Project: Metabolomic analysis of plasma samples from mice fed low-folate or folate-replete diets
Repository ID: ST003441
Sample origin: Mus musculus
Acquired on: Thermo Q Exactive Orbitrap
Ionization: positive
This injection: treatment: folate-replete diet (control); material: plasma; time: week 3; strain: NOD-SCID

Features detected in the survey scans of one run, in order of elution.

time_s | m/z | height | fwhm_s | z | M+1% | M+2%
944 | 190.107 | 7.8e4 | 107 | - | - | -
946 | 262.888 | 4.5e5 | 18 | - | - | -
946 | 284.870 | 2.8e5 | 17 | - | - | -
946 | 274.932 | 1.6e5 | 120 | - | - | -
946 | 212.013 | 1.4e5 | 27 | - | - | -
946 | 331.002 | 8.6e4 | 211 | - | - | -
947 | 257.933 | 7.4e5 | 18 | - | - | -
947 | 136.062 | 9.0e4 | 218 | - | - | -
947 | 126.066 | 7.3e4 | 188 | - | - | -
949 | 306.852 | 1.1e5 | 21 | - | - | -
949 | 113.071 | 1.0e5 | 206 | - | - | -
950 | 337.899 | 2.0e5 | 17 | - | - | -
950 | 261.121 | 1.9e5 | 159 | - | - | -
950 | 212.179 | 1.1e5 | 15 | - | - | -
952 | 104.071 | 5.5e5 | 180 | - | - | -
953 | 342.854 | 9.1e4 | 22 | - | - | -
953 | 163.075 | 7.9e4 | 219 | - | - | -
954 | 212.109 | 1.6e5 | 195 | - | - | -
954 | 151.112 | 7.3e4 | 222 | - | - | -
959 | 212.081 | 1.5e5 | 58 | - | - | -
960 | 142.086 | 9.4e4 | 211 | - | - | -
963 | 212.112 | 8.4e4 | 134 | - | - | -
966 | 226.180 | 9.7e4 | 241 | - | - | -
966 | 170.118 | 7.7e4 | 213 | - | - | -
967 | 199.169 | 9.2e4 | 143 | - | - | -
970 | 126.055 | 7.5e4 | 211 | - | - | -
973 | 139.050 | 1.4e5 | 184 | - | - | -
975 | 235.913 | 1.8e5 | 144 | - | - | -
975 | 212.176 | 1.4e5 | 15 | - | - | -
975 | 173.117 | 1.2e5 | 180 | - | - | -
981 | 378.900 | 7.4e4 | 171 | - | - | -
982 | 375.937 | 1.0e5 | 186 | - | - | -
982 | 126.074 | 7.4e4 | 167 | - | - | -
984 | 193.159 | 8.3e4 | 219 | - | - | -
986 | 172.133 | 8.4e5 | 241 | - | - | -
987 | 126.103 | 2.7e5 | 209 | - | - | -
987 | 241.154 | 1.5e5 | 184 | - | - | -
987 | 311.945 | 1.1e5 | 178 | - | - | -
988 | 152.047 | 3.2e5 | 202 | - | - | -
989 | 212.106 | 3.5e5 | 222 | - | - | -
992 | 193.095 | 2.7e5 | 147 | - | - | -
992 | 162.076 | 8.4e4 | 171 | - | - | -
995 | 212.014 | 1.6e5 | 33 | - | - | -
995 | 212.078 | 7.4e4 | 17 | - | - | -
997 | 212.087 | 3.4e5 | 178 | - | - | -
997 | 173.137 | 1.0e5 | 160 | - | - | -
997 | 233.967 | 9.6e4 | 131 | - | - | -
997 | 353.207 | 7.3e4 | 104 | - | - | -
998 | 214.099 | 3.8e5 | 211 | - | - | -
998 | 351.937 | 1.5e5 | 154 | - | - | -
998 | 400.887 | 1.1e5 | 181 | - | - | -
998 | 251.000 | 7.5e4 | 170 | - | - | -
999 | 194.085 | 3.5e5 | 205 | - | - | -
1000 | 212.177 | 1.4e5 | 35 | - | - | -
1003 | 130.159 | 1.1e5 | 208 | - | - | -
1003 | 145.986 | 1.0e5 | 228 | - | - | -
1003 | 297.960 | 8.2e4 | 143 | - | - | -
1004 | 119.090 | 8.6e4 | 162 | - | - | -
1005 | 212.077 | 7.5e4 | 27 | - | - | -
1006 | 322.910 | 9.7e4 | 213 | - | - | -
1007 | 155.107 | 3.0e5 | 217 | - | - | -
1007 | 233.915 | 1.9e5 | 144 | - | - | -
1007 | 161.096 | 9.2e4 | 211 | - | - | -
1009 | 212.085 | 3.5e5 | 204 | - | - | -
1010 | 129.066 | 7.8e4 | 170 | - | - | -
1011 | 186.124 | 1.4e5 | 235 | - | - | -
1011 | 352.921 | 9.3e4 | 192 | - | - | -
1012 | 212.014 | 1.4e5 | 15 | - | - | -
1012 | 278.903 | 9.6e4 | 203 | - | - | -
1015 | 452.880 | 1.1e5 | 109 | - | - | -
1016 | 168.138 | 2.3e5 | 204 | - | - | -
1018 | 251.047 | 7.7e4 | 56 | - | - | -
1021 | 168.069 | 3.3e5 | 155 | - | - | -
1021 | 212.081 | 1.3e5 | 23 | - | - | -
1021 | 212.011 | 1.0e5 | 7 | - | - | -
1022 | 209.069 | 1.2e5 | 79 | - | - | -
1022 | 240.142 | 8.5e4 | 132 | - | - | -
1026 | 143.040 | 1.8e5 | 170 | - | - | -
1026 | 154.044 | 1.2e5 | 206 | - | - | -
1028 | 154.123 | 7.7e4 | 171 | - | - | -
1034 | 162.929 | 1.3e5 | 106 | - | - | -
1034 | 274.944 | 1.1e5 | 90 | - | - | -
1034 | 244.933 | 1.0e5 | 102 | - | - | -
1037 | 128.082 | 7.9e4 | 150 | - | - | -
1038 | 212.081 | 1.3e5 | 27 | - | - | -
1038 | 96.957 | 9.1e4 | 192 | - | - | -
1040 | 445.164 | 3.3e5 | 81 | - | - | -
1041 | 251.054 | 1.9e5 | 124 | - | - | -
1041 | 198.001 | 1.1e5 | 134 | - | - | -
1043 | 212.176 | 1.4e5 | 27 | - | - | -
1044 | 344.892 | 7.6e4 | 34 | - | - | -
1045 | 438.841 | 8.1e4 | 74 | - | - | -
1046 | 252.049 | 2.2e5 | 138 | - | - | -
1052 | 140.118 | 7.5e4 | 201 | - | - | -
1054 | 374.903 | 2.2e5 | 93 | - | - | -
1054 | 202.068 | 8.4e4 | 53 | - | - | -
1055 | 212.179 | 1.2e5 | 12 | - | - | -
1056 | 212.015 | 1.3e5 | 10 | - | - | -
1056 | 296.926 | 1.1e5 | 41 | - | - | -
1057 | 186.944 | 2.0e5 | 30 | - | - | -
